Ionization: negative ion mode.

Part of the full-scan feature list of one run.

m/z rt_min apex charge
353.195 14.11 1.5e1 -
577.058 14.11 1.3e1 -
113.925 14.11 1.2e1 -
239.064 14.11 1.0e1 -
125.930 14.12 1.8e1 -
558.085 14.12 1.1e1 -
118.896 14.12 7.1e0 -
176.819 14.12 6.1e0 -
183.850 14.12 4.1e0 -
165.041 14.13 1.8e1 -
183.009 14.13 9.1e0 -
201.847 14.13 9.0e0 -
142.938 14.13 5.1e0 -
158.941 14.13 3.0e0 -
112.982 14.14 1.5e1 -
368.967 14.14 4.1e0 -
123.900 14.15 1.2e1 -
172.831 14.16 3.3e1 -
174.861 14.17 2.3e1 -
163.853 14.17 8.1e0 -
101.935 14.18 1.0e1 -
472.186 14.18 4.1e0 -
200.856 14.19 1.7e1 -
714.187 14.19 5.1e0 -
683.460 14.20 1.7e1 -
108.894 14.20 5.1e0 -
233.155 14.20 3.0e0 -
174.828 14.21 2.0e1 -
216.852 14.21 1.9e1 -
102.936 14.22 1.7e1 -
144.921 14.22 1.6e1 -
104.931 14.22 4.1e0 -
405.273 14.23 3.3e1 -
778.487 14.23 4.1e0 -
114.937 14.24 1.6e1 -
208.821 14.25 1.0e1 -
485.271 14.27 3.2e1 -
168.834 14.27 1.9e1 -
160.845 14.27 8.7e0 -
293.179 14.28 1.8e1 -
127.872 14.28 8.1e0 -
132.867 14.28 3.0e0 -
118.897 14.29 9.1e0 -
308.744 14.29 5.1e0 -
136.892 14.30 2.7e1 -
112.983 14.30 1.3e1 -
199.851 14.31 3.0e1 -
101.928 14.31 1.3e1 -
321.211 14.31 8.1e0 -
834.526 14.31 5.1e0 -
353.204 14.32 1.4e1 -
126.928 14.32 4.1e0 -
172.826 14.32 2.8e1 -
486.267 14.32 7.1e0 -
168.838 14.33 2.5e1 -
182.864 14.33 9.1e0 -
201.853 14.34 1.4e1 -
683.465 14.35 1.3e1 1
299.777 14.36 5.1e0 -
125.925 14.37 2.2e1 -
137.003 14.37 2.0e1 -
123.902 14.37 7.4e0 -
112.988 14.38 1.1e1 -
707.463 14.38 9.1e0 -
685.493 14.38 9.1e0 -
174.824 14.38 1.5e1 -
195.818 14.38 1.0e1 -
397.210 14.39 8.1e0 -
421.226 14.41 2.2e1 -
113.925 14.41 1.4e1 -
197.851 14.41 1.2e1 -
144.922 14.42 2.2e1 -
125.928 14.43 2.5e1 -
216.857 14.43 1.4e1 -
197.808 14.43 1.2e1 -
485.274 14.44 3.5e1 -
200.854 14.45 2.9e1 -
114.935 14.45 2.4e1 -
168.834 14.46 2.5e1 -
136.893 14.47 2.8e1 -
159.866 14.47 1.0e1 -
161.869 14.47 8.1e0 -
170.832 14.49 3.5e1 -
353.205 14.49 1.3e1 -
118.929 14.49 1.5e1 -
406.279 14.49 9.1e0 -
102.939 14.50 1.8e1 -
276.782 14.51 1.2e1 -
199.850 14.52 3.4e1 -
113.928 14.52 1.7e1 -
128.929 14.53 6.1e0 -
136.889 14.54 2.9e1 -
655.399 14.54 2.3e1 -
123.904 14.54 1.3e1 -
163.862 14.54 8.1e0 -
467.305 14.54 6.1e0 -
216.848 14.55 1.9e1 -
405.260 14.56 3.4e1 -
263.169 14.56 8.1e0 -
168.836 14.58 2.6e1 -
118.924 14.58 1.8e1 -
174.828 14.58 1.4e1 -
174.878 14.58 8.7e0 -
421.216 14.59 2.0e1 -
344.857 14.59 1.1e1 -
128.926 14.60 9.6e0 -
494.101 14.60 7.1e0 -
127.871 14.60 6.1e0 -
655.415 14.61 3.0e1 -
170.831 14.63 3.2e1 -
104.928 14.63 7.1e0 -
101.928 14.64 1.6e1 -
695.515 14.65 6.1e0 -
681.292 14.65 1.3e1 -
114.933 14.66 2.0e1 -
160.843 14.66 9.2e0 -
216.850 14.67 2.2e1 -
405.261 14.69 4.1e1 -
144.920 14.69 2.5e1 -
118.923 14.71 1.7e1 -
326.180 14.71 1.2e1 -
200.851 14.71 2.8e1 -
125.925 14.74 2.8e1 -
485.269 14.75 2.4e1 -
168.836 14.75 2.1e1 -
208.824 14.75 2.0e1 -
114.937 14.76 2.1e1 -
714.170 14.76 6.6e0 -
162.838 14.78 1.1e1 -
200.859 14.79 2.8e1 -
113.926 14.79 2.0e1 -
137.006 14.79 1.4e1 -
212.828 14.82 5.1e0 -
744.521 14.82 5.1e0 -
180.855 14.82 5.1e0 -
132.867 14.84 8.1e0 -
164.843 14.84 5.1e0 -
101.933 14.86 2.4e1 -
421.221 14.86 1.7e1 -
172.827 14.87 2.7e1 -
201.854 14.87 1.5e1 -
174.866 14.87 1.4e1 -
137.008 14.87 1.4e1 -
486.280 14.87 1.1e1 -
118.902 14.89 1.5e1 -
104.925 14.90 6.1e0 -
102.931 14.91 1.6e1 -
376.705 14.91 6.1e0 -
112.983 14.92 2.3e1 -
169.879 14.92 9.1e0 -
162.839 14.93 9.1e0 -
709.472 14.93 1.3e1 -
236.813 14.93 8.1e0 -
215.860 14.93 7.1e0 -
208.819 14.94 1.7e1 -
159.876 14.94 5.1e0 -
293.176 14.95 3.4e1 -
118.928 14.96 1.4e1 -
210.821 14.96 8.1e0 -
744.482 14.96 6.1e0 -
174.863 14.97 2.6e1 -
290.788 14.98 9.5e0 -
144.922 14.98 3.5e1 -
102.951 14.98 7.1e0 -
270.865 14.98 7.1e0 -
745.510 14.98 7.1e0 -
120.894 14.99 8.1e0 -
210.816 15.01 1.2e1 -
263.166 15.01 1.1e1 -
310.747 15.01 9.3e0 -
101.930 15.02 2.4e1 -
170.833 15.04 2.8e1 -
112.981 15.04 2.5e1 -
926.254 15.04 1.2e1 -
132.902 15.05 7.1e0 -
485.281 15.06 2.8e1 -
274.790 15.06 2.6e1 -
145.920 15.06 9.2e0 -
731.484 15.06 8.1e0 -
160.914 15.06 7.1e0 -
201.853 15.09 2.2e1 -
197.858 15.09 1.2e1 -
114.936 15.10 2.8e1 -
234.815 15.10 1.7e1 -
263.164 15.10 1.5e1 -
183.853 15.10 1.3e1 -
433.323 15.11 1.6e1 -
306.741 15.11 1.2e1 -
135.892 15.11 1.0e1 -
161.863 15.11 6.1e0 -
683.442 15.13 1.9e1 -
310.749 15.13 1.5e1 -
215.857 15.13 6.1e0 -
925.213 15.15 2.2e1 -
164.838 15.15 7.1e0 -
113.926 15.15 2.8e1 -
118.900 15.15 1.2e1 -
485.274 15.16 2.7e1 -
272.788 15.16 2.0e1 -
168.839 15.16 1.3e1 -
